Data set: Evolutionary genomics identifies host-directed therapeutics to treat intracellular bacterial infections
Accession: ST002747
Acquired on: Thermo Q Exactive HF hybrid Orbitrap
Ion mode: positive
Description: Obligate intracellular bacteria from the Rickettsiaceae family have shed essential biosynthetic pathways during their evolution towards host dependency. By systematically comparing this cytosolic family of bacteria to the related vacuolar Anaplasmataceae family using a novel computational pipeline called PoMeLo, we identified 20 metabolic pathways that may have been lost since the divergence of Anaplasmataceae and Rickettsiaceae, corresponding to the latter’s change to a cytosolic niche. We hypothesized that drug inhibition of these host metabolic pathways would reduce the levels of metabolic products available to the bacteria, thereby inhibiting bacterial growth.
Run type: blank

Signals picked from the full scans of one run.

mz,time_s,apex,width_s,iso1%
338.3416,599,8.9e4,27,-
133.0277,599,6.5e5,2,-
248.0214,599,4.0e5,2,-
187.0001,599,3.1e5,4,-
137.9831,599,2.5e5,3,-
214.0344,599,2.1e5,5,-
230.9951,599,2.0e5,2,-
252.9766,599,2.0e5,3,-
363.0151,599,1.4e5,2,-
857.4677,599,1.1e5,2,-
382.8811,599,1.1e5,3,-
235.9502,599,9.8e4,3,-
480.8583,599,9.2e4,3,-
341.0032,599,2.5e5,8,-
497.8748,599,1.5e5,2,-
197.1665,599,1.0e5,2,-
111.1168,599,7.7e4,19,-
93.0738,600,9.8e5,5,-
234.9471,600,3.2e5,5,-
228.1959,600,2.7e5,38,-
91.0542,600,1.8e5,14,-
220.0816,600,1.3e5,4,-
406.8910,600,1.1e5,4,-
298.0522,600,9.2e4,3,-
114.0913,600,1.1e6,9,-
142.9385,600,1.8e5,5,-
249.0541,600,1.1e5,5,-
305.2513,600,8.6e4,5,-
332.9234,601,7.9e4,7,-
291.8971,601,1.3e5,7,-
389.8735,601,7.5e4,7,-
857.3685,601,1.2e5,3,-
214.1159,601,8.5e4,16,-
841.6997,602,2.6e5,3,-
214.0623,602,9.7e4,7,-
236.1126,602,7.7e4,53,-
122.0811,603,8.8e5,25,6
640.0779,603,1.1e5,2,-
235.1535,603,7.6e4,34,-
313.8884,603,7.6e4,8,-
842.0338,604,2.7e5,9,-
236.9566,604,8.1e4,17,-
291.9065,605,2.1e5,15,-
93.0738,605,1.1e6,2,-
135.1015,605,7.7e5,80,-
332.9333,605,9.9e4,15,-
775.4233,605,9.1e4,3,-
846.2640,606,1.4e5,2,-
842.3639,606,9.5e4,2,-
427.0946,606,1.0e5,3,-
197.1676,606,8.9e4,13,-
95.0491,606,1.3e6,7,-
142.0037,606,1.8e5,8,-
843.4469,606,8.6e4,4,-
214.1166,607,1.7e5,5,-
231.1286,607,1.4e5,7,-
214.1224,607,7.6e4,6,-
196.1549,607,1.0e5,10,-
234.9562,608,3.9e5,15,-
142.9480,608,1.4e5,13,-
355.0736,608,1.3e5,3,-
169.0457,608,9.9e4,9,-
275.2076,608,7.6e4,2,-
61.0398,609,1.0e6,12,-
93.0738,609,9.9e5,7,-
841.7004,609,3.3e5,2,-
64.0159,609,2.3e5,15,-
484.1163,609,9.3e4,4,-
151.0352,609,1.1e6,16,13
110.0087,609,2.6e5,15,-
654.0596,609,1.1e5,5,-
613.1590,610,2.3e5,4,21
203.0065,610,1.5e5,10,-
182.1630,610,7.5e4,7,-
842.1998,610,1.5e5,3,-
95.0491,611,1.2e6,8,-
214.0315,611,3.4e5,28,-
841.7848,611,2.7e5,4,92
128.0192,611,2.5e5,12,-
142.0037,611,1.7e5,5,-
261.9173,611,1.1e5,13,-
779.6089,611,8.6e4,3,-
84.0444,612,2.0e5,31,-
217.0975,612,7.8e4,15,-
74.0964,612,1.1e6,2,-
214.1487,612,2.8e5,4,-
105.0447,612,1.6e5,7,-
93.0738,613,8.8e5,6,-
207.9856,613,1.2e5,11,-
744.0820,613,1.2e5,7,-
450.0184,613,8.4e4,13,-
243.0738,613,1.4e5,36,-
218.1534,613,8.5e4,58,-
129.1385,614,2.0e5,5,-
842.2018,614,1.6e5,1,-
233.1217,614,1.0e5,20,-
114.0913,614,9.9e5,27,-
214.9725,614,1.2e5,15,-
196.1185,614,9.2e4,31,-
88.0757,615,9.6e5,2,-
196.1554,615,9.5e4,4,-
196.1611,615,2.4e5,5,-
214.0633,615,1.2e5,10,-
405.0092,616,1.2e6,3,13
603.0249,616,4.3e5,5,-
581.0410,616,3.6e5,3,-
634.9605,616,2.6e5,4,24
66.4507,616,1.5e5,3,-
196.1833,616,9.4e4,16,-
66.4518,616,7.7e4,3,-
422.0355,616,1.9e5,5,-
97.0284,616,8.6e4,4,-
232.1140,617,1.2e5,7,-
706.2250,617,9.9e4,3,-
823.7617,617,1.4e5,5,-
213.2116,617,1.2e5,14,-
846.2687,617,1.1e5,3,-
214.1463,618,3.1e5,5,-
196.2208,618,8.7e4,15,-
128.0192,618,1.4e5,7,-
842.2836,618,1.2e5,3,-
732.9371,618,8.6e4,4,-
74.0964,618,1.1e6,5,-
841.9521,618,5.3e5,3,-
823.9295,618,1.7e5,4,-
177.1484,618,7.5e4,4,-
84.0444,619,2.2e5,6,-
857.4688,619,9.3e4,2,-
203.0065,619,8.0e4,8,-
136.1049,619,8.0e4,40,-
97.9688,619,1.5e5,20,-
841.6173,620,2.3e5,8,-
823.5944,620,2.2e5,3,-
857.3686,620,1.1e5,4,-
824.0958,620,8.8e4,6,-
841.7835,620,2.8e5,10,-
199.9751,620,7.5e4,5,-
193.9297,621,1.8e5,9,-
823.4258,621,1.8e5,3,-
835.0722,621,9.8e4,3,-
196.2204,621,8.4e4,14,-
209.9456,621,7.6e4,6,-
142.0037,621,1.8e5,5,-
291.9065,621,1.5e5,6,-
197.1674,621,8.7e4,12,-
208.1539,621,8.2e4,88,-
142.9480,621,1.1e5,7,-
261.9173,621,8.6e4,8,-
841.8676,622,3.6e5,5,-
196.1611,622,2.3e5,4,-
823.7602,622,1.3e5,2,-
842.3659,622,9.5e4,3,-
231.1267,623,1.1e5,7,-
777.1074,623,8.8e4,3,-
125.9862,623,1.2e6,2,-
842.0344,623,2.6e5,12,-
841.4505,623,1.2e5,7,-
197.1674,623,8.7e4,5,-
88.0757,624,9.6e5,11,-
214.0334,624,3.5e5,27,-
841.9522,624,3.5e5,2,-
828.0883,624,2.4e5,3,-
823.5943,624,1.5e5,3,-
827.9208,624,1.5e5,5,127
214.1164,626,9.0e4,5,-
196.1556,626,9.2e4,3,-
61.0398,627,1.1e6,7,-
218.9840,627,4.3e5,17,-
841.6990,627,2.5e5,2,-
129.9790,627,1.2e5,15,-
88.0757,628,1.0e6,3,-
841.9508,628,3.1e5,3,-
196.1610,628,1.7e5,4,-
385.9018,628,9.6e4,7,-
196.1520,628,7.6e4,10,-
218.1533,628,7.5e4,11,-
214.0289,628,2.3e5,8,-
208.0394,628,1.6e5,11,-
90.5259,628,1.6e5,10,-
231.1025,628,1.1e5,15,-
111.0391,628,1.0e5,11,-
193.9734,628,8.8e4,20,-
857.1690,628,8.8e4,7,-
102.0338,628,7.6e4,5,-
214.1120,628,1.9e5,10,-
282.9049,628,1.0e5,8,-
289.9269,628,8.6e4,22,-
228.1048,628,7.6e4,31,-
153.0657,628,7.5e4,2,-
97.9913,629,1.6e5,10,-
233.1217,629,1.2e5,6,-
275.9346,629,9.8e4,14,-
255.9440,629,5.6e5,10,-
273.9544,629,2.4e5,10,-
842.1998,629,1.4e5,5,-
214.1484,630,3.3e5,13,-
196.1778,630,2.1e5,4,-
142.0037,630,1.9e5,7,-
214.9174,630,1.7e5,10,-
129.1386,630,1.7e5,15,-
828.4231,630,1.5e5,7,-
74.0964,630,1.3e6,2,-
114.0913,630,1.0e6,3,-
232.9278,630,1.2e5,7,-
171.0056,630,1.1e5,4,-
98.5120,630,9.3e4,4,-
185.9831,630,8.9e4,23,-
298.8774,630,7.8e4,9,-
245.9446,630,7.8e4,15,-
185.0232,631,4.1e5,12,-
339.0683,631,1.7e5,15,-
99.5311,631,1.5e5,4,-
197.1674,631,1.3e5,10,-
307.9153,631,1.2e5,10,-
844.7798,631,9.3e4,5,-
388.3417,631,7.9e4,10,-
177.9576,631,2.3e5,20,-
214.1444,631,3.0e5,3,-
841.7840,631,2.9e5,6,-
151.1117,631,8.6e4,7,-
841.9511,632,3.8e5,2,-
845.1091,632,1.2e5,3,-
88.0757,632,1.0e6,5,-
143.9968,632,8.8e5,15,-
296.9706,632,2.0e5,9,-
312.9427,632,1.7e5,15,-
152.9472,632,1.6e5,11,-
230.8899,632,7.5e4,10,-
271.9163,633,3.4e5,20,-
196.1801,633,2.1e5,36,-
184.0027,633,9.1e4,20,-
204.9183,633,8.2e4,25,-
401.8742,633,7.8e4,10,-
214.1118,633,2.0e5,3,-
102.9703,633,1.2e5,15,-
214.0634,633,1.2e5,5,-
214.0567,633,8.1e4,6,-
777.0305,633,1.2e5,4,-
233.1213,633,1.2e5,5,-
231.1026,633,9.4e4,5,-
77.0390,634,6.0e5,22,-
74.0600,634,5.4e5,4,-
214.1493,634,2.9e5,5,-
214.0668,634,2.3e5,2,-
223.9628,634,8.3e4,16,-
74.0964,634,1.2e6,7,-
325.9259,634,8.5e4,5,-
344.0346,634,8.1e4,10,-
69.0448,634,7.5e4,21,-
196.1556,635,9.7e4,2,-
137.0709,635,8.1e4,19,-
250.9998,635,7.6e4,3,-
61.0398,636,1.2e6,11,-
88.0757,636,1.1e6,3,-
841.7844,636,2.6e5,9,-
196.1849,636,1.2e5,10,-
371.3154,636,9.2e4,17,-
777.1095,636,8.7e4,5,-
114.0913,636,1.1e6,8,-
841.6166,636,3.2e5,3,-
323.8877,636,1.3e5,20,-
158.9613,637,7.6e4,6,-
214.1085,637,3.9e5,2,-
142.0038,637,2.2e5,10,-
231.1297,637,1.3e5,7,-
217.0975,638,8.2e4,13,-
93.0738,638,1.1e6,54,-
196.1610,638,1.9e5,4,-
857.2709,638,1.2e5,4,-
828.0879,638,1.1e5,3,-
196.1548,638,9.7e4,2,-
213.0770,638,8.5e4,29,-
779.6097,639,9.8e4,2,-
124.0586,640,2.7e5,69,-
777.1842,640,1.7e5,4,-
223.0538,640,7.7e4,22,-
214.0303,640,3.0e5,8,-
214.1165,640,1.3e5,6,-
195.9682,640,1.2e5,19,-
214.0634,640,9.6e4,5,-
197.1670,640,8.5e4,7,-
232.1142,641,1.4e5,11,-
231.1024,641,1.4e5,6,-
214.0589,641,9.2e4,8,-
88.0757,641,1.1e6,4,-
196.1543,641,1.1e5,5,-
74.0964,642,1.0e6,2,-
841.5329,642,1.8e5,3,-
110.0200,642,8.8e4,5,-
214.1279,642,7.9e4,8,-
841.7016,642,2.3e5,2,-
425.0437,642,1.0e5,5,-
235.1688,643,7.7e4,43,-
197.1673,643,1.0e5,7,-
346.0313,643,9.9e4,30,-
196.1839,643,9.0e4,28,-
444.0311,643,7.8e4,15,-
228.1048,643,7.6e4,8,-
235.1535,643,8.0e4,30,-
214.0698,644,3.7e5,5,-
74.0964,645,1.1e6,5,-
841.9506,645,2.6e5,8,-
214.1151,645,1.6e5,3,-
215.1048,645,1.1e5,6,-
196.2195,645,8.0e4,34,-
599.1648,646,2.9e5,3,45
214.1386,646,7.6e4,2,-
61.0399,646,1.2e6,2,-
98.5120,646,7.7e4,18,-
842.0342,647,2.6e5,5,-
841.5320,647,1.3e5,5,-
600.9186,647,9.1e4,27,-
232.1141,648,1.3e5,10,-
74.0964,648,1.1e6,3,-
142.0037,649,2.2e5,9,-
196.1589,650,2.1e5,25,-
214.0700,650,3.6e5,7,-
197.1671,650,8.9e4,2,-
623.9461,651,3.8e5,41,-
214.1117,651,2.6e5,3,-
841.9502,651,2.1e5,9,-
190.9790,652,2.0e5,30,-
841.5316,652,1.5e5,4,-
779.6998,652,1.4e5,4,-
214.1185,652,1.2e5,9,-
606.9195,652,5.0e5,23,-
842.2010,652,1.5e5,8,-
196.1187,653,9.1e4,49,-
74.0964,653,1.1e6,3,-
194.9748,653,8.3e4,20,-
842.1168,653,2.1e5,5,-
624.9481,653,8.4e4,20,-
196.1777,654,1.5e5,2,-
151.9496,654,9.1e4,31,-
444.0313,654,7.9e4,2,-
87.0440,654,7.8e4,14,-
74.0964,655,1.1e6,10,-
114.0913,655,1.0e6,17,-
214.0580,655,1.1e5,15,-
102.0913,655,1.6e5,32,-
111.1168,655,8.7e4,20,-
142.0036,656,1.9e5,2,-
205.0856,656,9.2e4,50,-
228.2318,656,8.3e4,7,-
214.0624,657,1.1e5,4,-
857.4669,657,8.4e4,5,-
607.9217,657,1.0e5,13,-
223.0538,657,8.6e4,27,-
214.0315,657,3.9e5,20,-
147.1685,658,1.8e5,12,-
75.0998,658,8.7e4,5,-
462.1461,658,8.2e4,16,-
124.0968,658,8.6e4,29,-
120.0556,658,7.5e4,7,-
841.8680,659,3.2e5,4,-
842.1166,659,2.4e5,1,-
841.7003,659,1.8e5,7,-
231.1297,659,1.4e5,6,-
77.0390,660,7.0e5,50,-
214.1152,660,1.2e5,5,-
231.1265,660,1.2e5,5,-
142.0037,660,2.2e5,8,-
197.1674,661,8.9e4,10,-
94.0651,661,8.6e4,19,-
149.9528,661,1.4e5,40,-
196.1553,661,8.8e4,3,-
214.1450,662,3.3e5,7,-
140.9956,662,8.5e4,2,-
841.6164,663,2.2e5,5,-
177.1119,663,7.8e4,4,-
136.1049,663,8.5e4,12,-
251.1276,663,7.7e4,17,-
114.0913,664,1.1e6,24,-
196.1735,664,4.0e5,4,-
214.0632,664,1.6e5,3,-
231.1212,664,2.1e5,4,-
196.1793,664,2.0e5,19,-
101.0597,664,1.8e5,25,-
192.9760,664,1.1e5,29,-
186.1488,665,8.0e4,6,-
76.0393,665,7.5e4,9,-
132.0655,665,7.5e4,13,-
74.0964,665,1.1e6,5,-
74.0600,665,7.4e5,34,-
214.0632,666,1.4e5,4,-
214.0287,666,2.4e5,2,-
196.1777,666,2.3e5,3,-
214.1193,666,1.3e5,12,-
777.1097,666,1.0e5,4,-
61.0398,667,1.2e6,2,-
214.0701,668,3.4e5,7,-
841.9502,668,2.3e5,3,-
233.1218,668,1.3e5,28,-
214.0799,668,1.2e6,16,-
61.0398,669,1.3e6,5,-
214.9726,669,1.4e5,4,-
214.1506,669,1.8e5,6,-
196.1541,669,1.1e5,7,-
213.0770,669,8.1e4,10,-
142.0036,670,2.0e5,3,-
